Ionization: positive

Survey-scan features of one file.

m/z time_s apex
272.099 858 1.7e1
334.171 858 1.6e1
574.401 859 4.4e1
645.420 859 2.7e1
291.200 859 2.2e1
317.219 859 4.9e1
582.410 859 4.2e1
893.469 859 3.2e1
624.342 859 2.4e1
655.408 859 2.0e1
233.158 859 1.9e1
484.286 859 1.8e1
206.107 859 1.7e1
597.396 860 5.0e1
632.420 860 3.4e1
650.435 860 2.1e1
137.969 860 1.6e1
466.442 861 2.2e1
1019.488 861 1.8e1
271.099 861 5.4e1
183.968 861 1.4e1
158.967 862 2.5e1
300.987 862 2.1e1
158.962 863 1.9e1
243.891 863 2.9e1
484.273 863 2.1e1
304.979 863 1.6e1
154.975 864 1.9e1
182.972 864 6.1e1
503.225 864 2.3e1
269.605 864 1.4e1
641.122 865 2.0e1
618.439 865 1.6e1
449.264 865 3.8e1
536.195 866 4.7e1
1019.461 866 2.9e1
1020.477 866 1.8e1
633.421 867 2.9e1
639.132 867 2.8e1
619.117 867 1.9e1
540.195 867 6.1e1
186.980 867 3.9e1
542.210 867 3.0e1
987.541 867 2.5e1
271.601 867 2.4e1
145.962 867 2.1e1
269.597 867 1.8e1
787.509 867 1.7e1
289.612 867 1.6e1
601.435 868 2.9e1
313.910 868 2.3e1
165.997 868 1.8e1
580.215 868 2.1e1
580.581 868 1.7e1
947.533 869 2.9e1
272.095 869 1.6e1
269.102 869 6.2e1
502.228 869 4.1e1
1021.467 870 4.7e1
511.234 870 4.1e1
601.425 870 2.2e1
484.285 870 2.1e1
501.231 870 1.8e1
312.265 870 4.3e1
367.194 870 3.6e1
433.238 870 3.2e1
987.523 870 2.4e1
539.697 870 1.7e1
1020.463 870 1.7e1
640.113 870 1.6e1
290.616 871 5.8e1
512.229 871 2.9e1
503.224 871 2.2e1
182.967 871 5.2e1
538.199 871 4.4e1
142.995 871 1.8e1
223.995 872 4.3e1
506.266 872 4.2e1
967.568 872 3.7e1
300.986 872 3.1e1
966.541 872 4.1e1
1023.478 872 2.9e1
115.967 872 2.3e1
510.232 872 2.3e1
764.465 873 3.9e1
543.200 873 3.2e1
531.409 873 2.4e1
433.245 873 2.3e1
758.509 873 5.9e1
680.499 873 2.6e1
786.542 873 2.3e1
502.733 873 1.6e1
290.612 874 5.5e1
312.266 874 4.9e1
758.521 874 5.1e1
705.467 874 4.1e1
302.980 874 3.7e1
723.483 874 3.7e1
685.131 874 2.5e1
1022.477 874 2.1e1
